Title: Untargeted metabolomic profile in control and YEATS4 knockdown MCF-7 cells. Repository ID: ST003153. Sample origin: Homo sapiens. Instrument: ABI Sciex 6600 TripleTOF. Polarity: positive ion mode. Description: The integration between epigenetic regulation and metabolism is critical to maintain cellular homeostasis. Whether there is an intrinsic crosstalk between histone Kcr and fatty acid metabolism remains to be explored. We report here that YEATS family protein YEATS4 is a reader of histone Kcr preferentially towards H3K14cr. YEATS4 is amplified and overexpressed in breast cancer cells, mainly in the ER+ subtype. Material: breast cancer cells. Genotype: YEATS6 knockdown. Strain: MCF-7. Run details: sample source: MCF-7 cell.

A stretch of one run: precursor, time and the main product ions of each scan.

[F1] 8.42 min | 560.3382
560.341:100 432.237:10 429.675:10 428.063:10 414.048:10 412.343:10 380.912:10 368.024:10 348.097:10 316.871:10 280.292:10 226.898:10 179.871:10 175.121:10 170.167:10 147.119:10 136.064:10 104.105:10

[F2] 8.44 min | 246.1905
169.111:26 145.016:26 136.062:17 130.089:17 129.145:17 126.027:17 118.089:17 117.106:100 112.118:17 110.065:9 108.045:9 103.014:17 100.078:78 98.098:17 85.030:17 84.081:43 82.067:17 58.068:17

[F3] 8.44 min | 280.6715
262.935:38 245.253:25 244.921:100 211.131:25 165.029:25 162.956:38 161.095:25 155.082:25 152.088:25 151.038:25 150.031:82 149.028:92 136.067:25 115.097:25 102.066:25 84.087:38 70.064:38 60.045:50

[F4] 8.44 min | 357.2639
357.264:100 298.185:4 242.162:6 229.164:20 224.154:4 207.117:4 179.125:4 173.137:4 170.095:4 152.082:5 142.092:20 129.110:4 124.081:8 101.113:4 84.082:18 72.085:15 70.066:23 58.064:2

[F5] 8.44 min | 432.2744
432.272:100 415.250:18 414.254:9 357.274:9 309.292:9 286.195:9 175.123:56 152.059:4 141.100:4 139.077:4 136.058:4 133.089:13 129.105:18 116.073:9 89.066:9 84.081:9 46.066:4 40.966:9

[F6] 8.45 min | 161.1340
98.099:9 84.083:100 72.082:42 67.054:5 56.050:5

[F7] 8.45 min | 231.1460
213.999:78 196.970:62 169.096:31 129.105:31 123.064:16 122.830:16 122.003:16 120.061:16 116.077:16 114.096:16 113.105:16 112.086:16 84.081:96 72.086:31 71.070:31 70.066:100 65.995:31 60.045:62

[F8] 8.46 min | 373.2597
373.257:100 343.245:64 314.182:19 302.129:6 245.162:13 228.176:6 158.086:14 136.066:10 129.114:6 128.078:6 123.061:10 100.078:51 88.079:30 84.082:10 70.068:11 60.083:8 58.071:4 45.998:4

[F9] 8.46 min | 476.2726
363.193:41 281.057:31 216.126:51 209.128:21 207.042:21 170.095:21 141.105:31 138.063:21 133.087:41 130.108:21 129.109:31 117.070:21 110.078:21 102.056:21 97.026:21 89.065:21 84.086:21 70.066:100

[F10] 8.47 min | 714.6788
682.660:41 501.301:41 226.126:27 215.148:27 206.794:27 204.199:27 201.130:27 192.214:27 190.216:27 187.155:41 183.120:27 129.103:41 106.050:27 102.056:69 87.978:27 86.099:55 72.081:100 70.069:90

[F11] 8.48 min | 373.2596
373.263:100 343.248:57 314.180:6 245.160:20 244.180:5 242.164:5 228.185:5 158.084:15 128.077:4 123.056:7 101.110:5 100.078:79 88.079:24 84.086:5 72.084:4 70.066:13 60.085:4 58.066:4

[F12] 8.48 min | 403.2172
403.219:52 359.232:13 357.229:5 349.189:7 332.141:34 305.033:6 288.146:13 262.149:5 258.189:100 228.176:5 187.114:12 156.153:6 85.077:7 72.084:5

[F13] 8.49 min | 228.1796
184.077:29 157.105:29 146.016:29 129.103:29 110.078:29 95.062:57 84.051:29 76.913:14 72.083:29 70.929:14 70.067:100 69.034:14 68.058:14 64.054:14 60.046:14 58.048:14 46.065:14 42.942:14

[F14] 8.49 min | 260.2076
171.154:7 144.105:39 136.936:6 100.078:93 98.978:31 84.082:100 72.045:8

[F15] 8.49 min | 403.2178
359.237:8 357.228:8 349.173:13 332.143:34 305.037:8 288.150:13 258.191:100 244.147:5 238.883:5 236.126:5 187.118:16 158.031:5 156.155:5 144.104:8 100.080:5 85.077:5 84.082:8 72.081:13

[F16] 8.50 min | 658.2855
629.326:50 464.974:75 366.161:75 295.697:50 252.125:25 247.103:25 234.161:25 230.858:25 214.779:25 204.090:100 202.023:25 186.083:50 184.184:25 184.077:25 182.941:25 176.808:25 168.070:25 70.068:50

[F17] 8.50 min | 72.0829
72.082:100 68.954:50 59.166:43 58.239:43 57.601:43 57.060:50 56.711:43 55.937:43 55.335:43 55.183:43 55.055:43 53.264:50 52.054:43 45.991:43 44.935:43 44.052:43 42.929:43 42.035:100

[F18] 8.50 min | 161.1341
84.083:63 72.082:100

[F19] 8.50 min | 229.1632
183.158:8 146.923:5 144.102:5 98.100:5 84.082:35 72.083:100 70.068:5 67.054:5

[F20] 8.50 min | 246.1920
246.189:14 118.089:7 117.106:80 100.078:100 84.083:18 60.083:7 58.066:25

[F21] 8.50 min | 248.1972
246.191:47 229.158:10 151.088:10 137.061:10 124.080:10 119.101:10 118.089:15 117.106:89 102.085:15 101.080:10 100.080:100 84.084:15 82.066:10 72.083:10 60.082:10 59.073:10 58.066:29 43.019:5

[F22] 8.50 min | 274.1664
208.953:33 203.158:33 182.117:33 148.121:33 141.095:33 140.976:33 130.092:33 129.103:67 115.086:33 112.091:33 99.045:33 98.096:33 95.067:33 85.068:33 84.082:100 70.067:67 61.046:67 60.045:100

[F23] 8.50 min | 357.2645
357.263:100 298.186:6 270.184:4 242.159:12 229.164:23 224.152:4 179.129:2 170.086:6 152.074:6 142.091:17 129.106:4 128.075:2 124.080:17 101.110:2 84.080:24 72.083:31 70.067:12 60.083:2

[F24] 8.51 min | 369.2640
369.263:90 357.266:100 255.153:26 241.169:26 229.168:26 224.147:26 184.077:13 179.119:13 175.123:39 152.078:13 142.095:13 134.032:13 130.096:13 129.111:13 128.110:26 84.083:26 72.086:13 58.067:13

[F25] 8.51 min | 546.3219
529.292:100 528.216:100 459.785:100 418.236:100 376.800:86 376.020:86 375.037:86 374.792:86 373.699:86 371.445:86 369.254:100 366.177:86 264.098:100 246.930:100 220.105:100 204.243:100 197.110:100 185.084:100

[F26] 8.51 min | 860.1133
713.950:50 688.835:50 687.482:50 608.500:50 546.305:50 467.848:50 418.207:50 398.172:50 372.114:50 357.175:50 347.078:50 261.173:50 225.199:50 133.054:100 129.114:50 102.051:50 55.968:50 55.057:50

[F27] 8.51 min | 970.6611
860.008:100 859.815:100 858.237:50 856.505:50 855.366:50 763.807:50 693.317:50 579.535:50 513.180:50 503.383:50 444.888:50 442.446:50 383.178:50 331.342:50 305.359:50 263.883:50 230.124:100 210.957:50

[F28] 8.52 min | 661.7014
442.313:22 260.116:96 215.144:22 187.149:37 186.129:22 185.095:29 149.081:29 136.082:22 129.108:46 104.055:67 102.061:37 101.075:29 87.061:22 86.096:100 84.046:51 72.082:75 70.068:77 56.052:29

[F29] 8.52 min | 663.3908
656.377:31 542.089:51 524.084:100 428.054:60 136.066:41 128.126:21 120.084:31 113.028:21 110.075:21 104.055:31 102.058:21 101.078:31 87.101:21 86.099:91 84.043:21 72.083:21 70.066:91 56.054:41

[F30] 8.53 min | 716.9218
716.920:39 661.435:29 373.200:29 261.110:29 260.120:100 129.103:71 120.083:19 115.036:19 104.055:29 102.062:19 101.071:19 87.055:19 86.098:99 84.083:29 72.081:39 70.067:29 69.075:19 56.052:19

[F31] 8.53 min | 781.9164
716.841:80 666.044:60 634.092:40 625.286:40 468.322:40 373.194:40 260.111:60 252.974:40 233.175:40 187.149:40 129.106:60 104.055:100 102.059:40 86.103:40 85.937:40 84.047:80 72.083:80 70.068:40

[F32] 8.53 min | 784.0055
782.097:18 781.924:26 781.728:100 767.101:18 763.408:18 719.745:35 719.410:18 626.253:18 602.014:18 407.312:18 379.164:18 260.127:18 198.131:18 187.154:18 84.083:18 72.081:18 70.066:18 61.012:18

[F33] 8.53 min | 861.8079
858.781:50 832.783:50 784.272:100 784.004:100 783.737:100 783.174:50 709.923:50 671.150:50 651.034:50 644.157:50 314.927:50 284.225:50 204.100:50 142.949:50 139.185:50 129.106:50 104.055:50 72.082:50

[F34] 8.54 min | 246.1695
128.075:5 118.089:8 117.106:68 100.080:100 85.054:5 84.083:10 82.068:8 60.082:5 58.066:25

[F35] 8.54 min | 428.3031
428.307:10 352.195:5 348.082:16 347.120:5 330.072:5 247.187:5 246.191:21 136.064:100 117.108:21 100.080:20 97.030:5 85.052:5 84.083:5 58.067:8

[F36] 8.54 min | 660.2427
300.124:31 260.116:31 191.854:15 187.151:31 181.104:15 149.077:15 143.124:15 141.943:15 136.062:46 129.108:100 110.072:31 102.059:31 86.098:77 84.048:31 72.085:46 70.068:46 56.048:31 55.054:31

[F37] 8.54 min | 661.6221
373.222:33 260.109:50 209.100:33 187.149:33 185.094:17 157.040:17 152.106:17 149.083:17 143.125:17 136.064:17 130.111:33 129.111:33 104.054:33 102.059:50 86.096:100 84.046:33 72.080:33 70.068:33

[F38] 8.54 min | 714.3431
653.889:20 620.345:15 602.366:15 546.131:20 527.003:20 373.203:15 260.118:26 229.132:20 215.142:15 187.155:20 149.079:15 129.106:25 104.055:25 102.054:33 86.096:40 84.048:20 72.082:100 70.066:52

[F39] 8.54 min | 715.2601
261.117:33 260.114:91 229.128:33 187.149:33 149.081:33 136.076:33 130.108:22 129.106:65 110.070:22 104.058:44 102.058:44 101.110:22 87.055:33 86.099:100 84.082:33 72.083:66 70.064:68 56.051:22

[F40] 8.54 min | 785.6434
761.774:67 739.206:67 729.184:67 726.980:100 654.281:67 435.753:67 291.116:33 267.032:67 265.804:33 256.097:33 229.118:33 201.128:33 176.978:33 156.090:33 143.991:33 108.127:33 104.057:33 70.068:67

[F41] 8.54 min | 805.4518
805.450:100 762.093:50 726.992:100 726.874:100 710.845:50 696.363:50 679.998:50 541.792:50 530.973:50 512.312:43 509.465:43 396.424:50 388.218:50 370.003:50 311.324:50 278.033:50 207.895:50 123.097:50

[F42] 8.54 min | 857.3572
855.605:60 817.352:60 817.227:60 785.548:40 781.996:40 682.411:40 679.408:40 679.071:40 678.752:100 678.426:40 635.739:40 635.395:40 602.363:60 341.153:40 260.112:40 229.132:40 149.079:40 72.085:40

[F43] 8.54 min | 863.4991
857.909:17 857.711:25 857.604:100 857.300:42 855.692:17 817.721:17 551.323:8 498.163:8 484.151:8 481.859:8 477.651:8 446.141:8 438.880:8 382.472:8 352.791:8 214.125:8 184.066:8 92.112:8

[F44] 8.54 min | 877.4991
857.613:100 857.312:67 681.369:33 636.072:33 625.694:33 589.740:33 555.697:33 515.427:33 490.536:33 465.144:33 394.705:33 394.326:33 311.778:33 303.033:33 226.119:67 151.834:67 86.100:33 56.071:33

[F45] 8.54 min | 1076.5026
1076.518:100 863.996:100 863.698:100 857.415:100 857.304:100 820.497:50 762.050:50 674.041:50 436.475:50 413.239:50 399.118:50 375.773:50 339.418:50 322.298:50 219.895:50 218.164:50 208.093:50 94.057:50

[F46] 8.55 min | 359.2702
359.272:100 226.098:25 225.952:25 194.773:25 185.082:50 184.082:75 175.125:50 150.007:25 148.046:25 125.005:25 124.081:25 112.135:25 86.083:25 85.085:50 84.088:25 82.052:25 72.087:25 48.921:25

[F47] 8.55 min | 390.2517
373.225:100 338.795:50 337.918:100 330.207:50 328.310:50 319.172:100 302.146:100 260.193:50 243.752:50 240.945:50 237.290:50 216.213:50 147.128:50 139.969:50 137.835:50 135.069:50 74.096:50 72.082:100

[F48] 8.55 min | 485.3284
485.327:100 426.248:6 339.258:6 318.910:3 298.146:3 283.882:3 280.188:3 256.014:3 228.165:3 204.139:3 181.869:6 152.052:3 147.116:3 135.010:3 122.075:3 113.060:3 85.011:3 70.069:3

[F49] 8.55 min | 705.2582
485.327:100 260.112:75 258.925:25 203.072:25 193.035:25 186.145:25 149.081:25 129.105:50 127.886:25 123.883:25 104.967:25 104.055:25 102.059:50 84.047:25 72.085:50 70.066:50 54.074:25 40.926:25

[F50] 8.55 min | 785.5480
651.031:100 601.253:100 463.742:100 234.013:50 222.799:50 217.107:50 211.967:50 210.841:50 208.948:50 206.029:50 205.011:50 203.886:50 198.860:50 196.064:50 195.060:50 183.152:50 179.056:50 171.894:50

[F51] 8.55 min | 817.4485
817.448:100 785.544:100 396.463:50 315.227:50 242.299:50 238.035:100 217.088:50 213.028:50 201.257:50 192.840:50 183.145:50 177.961:50 160.192:50 160.009:50 147.116:50 146.911:50 145.143:50 140.905:50

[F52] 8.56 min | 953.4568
953.461:100 934.901:67 934.415:67 911.590:67 785.619:67 785.269:67 439.466:67 373.195:67 304.174:33 242.155:33 238.167:33 232.761:33 232.005:67 217.909:33 215.159:33 186.083:33 86.100:67 65.062:67

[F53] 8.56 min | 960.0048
953.704:50 953.456:75 953.352:100 953.235:75 953.022:75 952.897:100 816.813:50 763.393:50 285.756:25 216.104:25 213.889:25 208.120:25 178.834:25 160.846:25 159.989:25 156.961:25 156.046:25 152.805:25

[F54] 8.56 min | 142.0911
135.990:100 122.070:100 100.949:100 96.054:100 84.010:100 82.067:100 81.067:100 68.030:100 56.049:100 55.895:86 54.951:86 52.020:86 49.020:86 47.963:86 46.969:86 46.040:86 44.051:86 43.914:86

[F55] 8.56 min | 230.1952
209.114:7 205.101:7 192.074:7 175.126:15 144.107:7 142.091:81 132.058:7 124.087:15 100.077:15 98.099:15 97.078:7 84.083:100 82.068:30 73.033:7 72.084:15 70.066:15 58.069:7 57.060:7

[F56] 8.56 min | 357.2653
357.266:100 298.191:4 270.189:3 242.157:9 229.160:18 224.148:3 179.125:3 173.133:2 170.084:7 168.094:2 152.073:7 142.090:20 129.108:2 124.080:8 101.109:2 84.083:20 72.082:14 70.066:13

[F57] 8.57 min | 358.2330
230.171:13 229.162:17 207.117:8 184.080:100 175.123:8 171.092:8 170.090:11 152.076:8 143.097:13 142.090:19 124.081:14 109.029:8 85.087:13 84.083:28 73.083:8 72.083:32 70.066:31 60.082:11

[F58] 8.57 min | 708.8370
607.416:25 358.255:100 352.939:12 299.190:12 287.130:12 266.224:12 258.127:12 230.163:12 193.193:12 184.078:49 179.054:12 175.119:12 164.212:12 142.080:12 136.072:12 120.083:12 104.058:12 84.083:12

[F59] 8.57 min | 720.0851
708.669:100 680.041:100 675.314:100 653.824:100 629.228:100 625.321:100 621.892:100 559.742:100 414.457:100 366.139:100 333.214:100 260.091:100 186.100:100 176.072:100 120.087:100 104.056:100 84.046:100 72.082:100

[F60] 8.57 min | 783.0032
603.808:100 523.534:100 437.315:100 405.946:100 395.414:100 357.744:100 348.081:100 345.971:100 324.916:100 292.006:100 244.140:100 202.801:100 155.119:100 151.021:100 136.085:100 133.982:100 70.067:100 56.052:100

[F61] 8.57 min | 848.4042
783.469:100 720.096:50 708.991:50 696.117:50 674.223:50 671.175:50 613.541:50 593.349:100 495.475:50 439.911:50 352.413:50 323.100:50 282.897:50 281.922:50 208.030:50 150.191:50 139.092:50 110.113:50

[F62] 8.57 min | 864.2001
848.504:100 848.401:67 848.205:67 783.556:100 783.454:67 779.254:67 441.796:33 342.168:33 330.209:33 316.328:33 310.828:33 310.048:33 272.003:33 262.759:33 217.957:33 199.795:33 193.250:33 159.977:33

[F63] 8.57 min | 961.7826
864.115:100 863.858:67 830.923:67 591.293:67 349.247:33 347.041:33 339.869:33 337.851:33 327.040:33 310.100:33 303.170:67 238.236:33 234.733:33 228.080:33 212.186:33 209.140:33 202.988:33 193.809:33

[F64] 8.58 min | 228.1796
228.182:29 128.019:29 120.945:15 119.944:15 117.108:15 116.082:15 112.064:44 110.023:15 109.070:15 105.991:15 103.988:15 103.867:15 99.074:15 98.888:15 95.062:100 72.087:29 70.068:95 60.900:29

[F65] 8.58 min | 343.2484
343.248:100 240.988:7 240.243:11 228.174:7 215.144:31 202.074:7 169.145:15 163.122:7 156.066:15 129.100:7 128.073:76 110.075:7 100.078:22 98.976:7 97.034:7 84.082:29 70.067:19 58.066:49

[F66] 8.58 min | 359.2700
359.266:100 342.111:12 231.168:12 230.167:12 185.082:49 184.083:54 176.132:8 175.121:12 143.095:8 142.096:8 125.082:8 86.096:8 85.086:8 84.088:20 72.082:20 71.069:8 70.069:8 60.082:8

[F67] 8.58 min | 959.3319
959.327:100 660.214:50 541.395:50 482.482:50 444.877:25 442.148:25 440.185:25 426.863:25 421.499:25 418.104:25 413.671:25 407.877:25 352.725:50 320.664:25 319.963:25 310.345:25 310.132:25 217.022:50

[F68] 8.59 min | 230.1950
144.105:9 142.090:100 124.079:5 100.081:7 98.099:20 84.083:63 82.066:18 70.067:10 58.066:5 44.051:5

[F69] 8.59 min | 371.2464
275.934:12 267.010:12 209.100:12 197.169:12 139.049:12 133.066:8 129.058:100 111.044:61 101.063:77 84.082:32 83.050:44 71.088:16 70.065:20 59.049:8 57.072:12 55.056:8 44.007:8 43.018:8

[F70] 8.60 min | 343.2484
343.252:80 283.060:12 266.157:12 240.238:12 226.172:12 215.146:30 179.133:12 172.946:12 169.138:12 156.072:18 128.072:100 118.947:6 100.080:30 84.087:24 70.065:18 58.067:30 57.958:12 57.068:6

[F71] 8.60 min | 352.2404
352.244:100 334.182:100 279.097:100 243.054:100 184.087:100 169.092:50 168.854:50 158.033:50 155.078:50 154.042:50 140.020:100 137.046:50 128.069:50 124.061:50 121.039:100 70.069:100 68.068:50 58.066:100

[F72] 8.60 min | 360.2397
343.206:67 289.165:67 272.137:100 256.968:67 220.929:67 184.079:100 173.096:100 164.935:33 163.083:33 140.994:33 130.058:33 120.968:33 113.100:33 100.042:67 84.080:33 74.065:33 72.082:33 50.949:33

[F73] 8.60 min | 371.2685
327.096:18 298.215:18 267.013:18 251.159:18 243.177:18 215.142:18 139.042:9 136.060:18 133.051:9 130.059:9 129.058:100 125.079:9 123.002:9 111.048:46 101.061:62 84.087:18 73.050:18 41.039:18

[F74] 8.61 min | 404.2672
387.246:60 333.168:40 316.160:40 314.939:60 298.147:40 281.070:40 259.196:60 258.184:40 228.035:40 212.122:40 155.811:20 152.062:20 142.930:20 140.939:20 130.040:20 129.143:60 112.052:100 72.082:40
